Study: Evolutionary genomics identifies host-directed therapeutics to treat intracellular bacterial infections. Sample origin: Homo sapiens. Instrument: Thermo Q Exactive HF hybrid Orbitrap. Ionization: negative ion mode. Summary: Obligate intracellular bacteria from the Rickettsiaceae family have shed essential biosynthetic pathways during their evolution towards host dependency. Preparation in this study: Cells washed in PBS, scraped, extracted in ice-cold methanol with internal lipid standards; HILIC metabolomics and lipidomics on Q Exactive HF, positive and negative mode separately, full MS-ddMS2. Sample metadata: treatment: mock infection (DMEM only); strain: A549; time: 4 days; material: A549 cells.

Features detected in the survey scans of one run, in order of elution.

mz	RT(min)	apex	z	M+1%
720.6169	7.31	8.0e5	1	48
804.5927	7.31	6.4e5	1	53
910.7003	7.31	5.6e5	-	-
952.6674	7.31	5.1e5	-	-
909.6767	7.31	4.0e5	-	-
706.5981	7.31	3.8e5	-	-
877.6852	7.31	2.7e5	-	-
908.6919	7.31	2.3e5	-	-
610.5798	7.32	9.4e5	1	42
670.5561	7.32	6.9e5	1	45
675.3911	7.32	2.9e5	-	-
845.6120	7.32	2.7e5	-	-
956.7144	7.32	2.7e5	-	-
849.6616	7.32	2.3e5	-	-
266.1515	7.32	2.1e5	-	-
655.5103	7.33	1.7e6	-	-
912.6717	7.33	1.6e6	-	-
613.5535	7.33	5.5e5	1	34
297.1531	7.33	4.2e5	-	-
867.6697	7.33	3.8e5	-	-
896.6814	7.33	3.3e5	-	-
854.5931	7.33	3.2e5	-	-
892.7009	7.33	3.2e5	-	-
326.1879	7.33	2.6e5	-	-
748.3679	7.33	2.3e5	-	-
714.6095	7.33	2.2e5	-	-
1008.6895	7.33	2.2e5	1	73
633.3444	7.33	1.9e5	-	-
663.5419	7.33	1.7e6	1	24
311.1689	7.33	1.2e6	1	22
527.4477	7.33	1.1e6	1	48
694.6022	7.33	6.0e5	-	-
353.2004	7.33	3.5e5	-	-
331.2673	7.33	3.4e5	-	-
715.5529	7.33	3.0e5	-	-
850.6717	7.33	2.1e5	-	-
752.3628	7.34	1.8e6	-	-
685.5426	7.34	6.3e5	-	-
955.7127	7.34	4.9e5	-	-
671.5270	7.34	3.4e5	-	-
717.5686	7.34	3.3e5	1	53
893.6915	7.34	2.6e5	-	-
915.6825	7.34	2.3e5	-	-
843.5962	7.34	2.0e5	-	-
325.1844	7.35	1.2e6	-	-
654.5628	7.35	1.2e6	-	-
265.1481	7.35	1.2e6	-	-
950.6932	7.35	9.5e5	1	54
339.2001	7.35	6.4e5	1	26
936.6758	7.35	5.8e5	1	77
626.5487	7.35	4.6e5	-	-
882.6639	7.35	3.6e5	-	-
862.7025	7.35	3.2e5	-	-
899.7124	7.35	3.0e5	-	-
929.6982	7.35	2.9e5	-	-
773.6522	7.35	2.5e5	-	-
693.6241	7.35	2.4e5	-	-
397.2265	7.35	2.2e5	-	-
867.3440	7.35	1.8e5	-	-
708.6156	7.35	1.8e5	-	-
652.5900	7.36	1.7e6	1	45
808.6669	7.36	1.7e6	1	55
851.6747	7.36	1.6e6	1	43
664.5898	7.36	1.6e6	1	39
742.5771	7.36	1.3e6	1	46
806.6083	7.36	9.4e5	1	55
628.5454	7.36	8.8e5	1	43
742.3342	7.36	8.6e5	1	39
695.5967	7.36	7.8e5	-	-
768.5929	7.36	6.5e5	1	40
661.5911	7.36	6.5e5	1	35
301.7938	7.36	5.2e5	-	-
309.1738	7.36	4.5e5	-	-
635.5752	7.36	4.0e5	-	-
981.7184	7.36	3.9e5	-	-
1582.2636	7.36	3.8e5	1	98
922.6618	7.36	3.8e5	1	66
618.5840	7.36	3.6e5	1	58
799.6696	7.36	3.5e5	1	53
1007.7342	7.36	3.4e5	1	70
924.6769	7.36	3.2e5	-	-
908.6792	7.36	2.8e5	-	-
1587.2777	7.36	2.4e5	1	73
1564.2481	7.36	2.3e5	-	-
1131.7644	7.36	2.2e5	1	75
273.9789	7.36	1.8e5	-	-
638.5741	7.37	9.6e5	-	-
1590.2658	7.37	5.8e5	1	94
301.7881	7.37	5.6e5	-	-
749.3636	7.37	5.2e5	1	39
768.3813	7.37	3.7e5	-	-
1595.2805	7.37	3.4e5	1	64
367.2440	7.37	3.0e5	-	-
592.5686	7.37	2.1e5	-	-
1594.2706	7.37	2.0e5	-	-
473.2828	7.37	1.9e5	-	-
855.5954	7.37	1.8e5	-	-
753.3658	7.37	7.1e5	-	-
854.4316	7.37	3.5e5	1	52
866.3406	7.37	3.5e5	-	-
840.4159	7.37	3.2e5	-	-
395.3894	7.37	2.9e5	1	33
792.5924	7.37	2.9e5	1	62
760.5149	7.37	2.3e5	-	-
857.4056	7.38	6.8e5	1	49
782.6521	7.38	5.7e5	1	46
696.6013	7.38	3.0e5	-	-
669.5813	7.38	2.9e5	-	-
598.5174	7.38	2.7e5	-	-
1565.2530	7.38	1.9e5	1	56
818.6310	7.39	1.4e6	1	58
639.5739	7.39	5.5e5	1	29
952.7049	7.39	5.4e5	-	-
862.5976	7.39	4.6e5	1	52
685.5750	7.39	4.1e5	-	-
1593.2714	7.39	2.6e5	-	-
779.3940	7.39	2.2e5	-	-
910.6620	7.39	1.9e5	-	-
953.7017	7.41	7.1e5	-	-
896.6428	7.41	1.9e5	-	-
516.4094	7.42	5.5e5	1	30
636.5964	7.42	4.9e5	1	44
694.3957	7.42	4.3e5	-	-
762.4044	7.42	2.6e5	-	-
930.6229	7.42	2.2e5	-	-
622.5791	7.42	4.5e5	-	-
940.6867	7.42	2.4e5	-	-
841.4125	7.42	2.0e5	-	-
759.5955	7.45	6.4e5	1	35
805.5862	7.45	4.0e5	-	-
881.6103	7.45	2.8e5	1	44
904.6073	7.45	1.8e5	1	58
800.6104	7.45	1.2e6	1	26
644.5994	7.45	1.0e6	1	48
872.6393	7.45	4.4e5	1	66
824.4210	7.45	3.5e5	1	60
967.7108	7.45	2.4e5	1	55
687.6067	7.46	1.7e6	1	39
941.6974	7.46	8.9e5	1	53
1210.8058	7.46	8.8e5	1	79
894.7071	7.46	3.3e5	1	62
838.4372	7.46	3.3e5	1	54
897.6800	7.46	3.1e5	-	-
1196.7907	7.46	2.8e5	1	75
745.6116	7.46	2.6e5	1	46
866.5914	7.46	2.4e5	-	-
762.6273	7.46	2.0e5	1	59
728.6327	7.47	1.6e6	1	44
804.5829	7.47	6.8e5	-	-
683.5819	7.47	6.1e5	-	-
776.3985	7.47	4.1e5	1	38
677.5378	7.47	4.1e5	1	58
785.6504	7.47	4.1e5	1	52
904.6814	7.47	2.0e5	1	63
674.5389	7.47	1.9e5	-	-
758.5932	7.47	1.2e6	-	-
825.6229	7.47	1.0e6	-	-
928.6869	7.47	4.7e5	-	-
863.6716	7.47	4.0e5	-	-
784.6149	7.47	3.8e5	-	-
702.6172	7.47	3.6e5	1	34
720.6166	7.47	2.6e5	1	50
732.6249	7.47	2.5e5	-	-
732.5784	7.47	2.4e5	1	41
890.6681	7.47	2.3e5	1	86
835.6513	7.48	2.9e5	1	53
686.5710	7.48	2.3e5	-	-
223.0280	7.48	2.3e5	-	-
1009.6847	7.48	2.1e5	-	-
1599.2801	7.48	2.1e5	-	-
870.6632	7.49	9.0e5	-	-
694.6007	7.49	4.9e5	-	-
824.6642	7.49	4.7e5	-	-
301.7864	7.49	2.8e5	-	-
737.6080	7.49	2.3e5	-	-
871.6648	7.50	8.8e5	-	-
783.6123	7.50	7.8e5	-	-
1057.7497	7.50	6.7e5	1	60
684.5712	7.50	6.5e5	-	-
880.6072	7.50	5.0e5	-	-
888.6678	7.50	4.9e5	-	-
826.6265	7.50	3.6e5	-	-
711.5908	7.50	1.7e6	1	44
648.5947	7.50	4.2e5	1	54
966.6862	7.50	2.2e5	-	-
874.6486	7.51	2.0e5	-	-
762.5893	7.51	2.0e5	-	-
437.2911	7.52	2.2e5	-	-
732.5444	7.53	2.9e5	1	43
926.6514	7.53	2.0e5	-	-
875.6556	7.53	1.7e6	1	55
940.6677	7.53	3.7e5	1	60
914.6872	7.53	3.3e5	1	50
830.6048	7.53	1.8e5	1	59
848.6389	7.54	1.5e6	1	54
834.6620	7.54	1.2e6	1	54
711.5582	7.54	3.6e5	-	-
734.6130	7.54	3.3e5	-	-
845.6471	7.54	2.2e5	-	-
885.4376	7.54	2.1e5	1	45
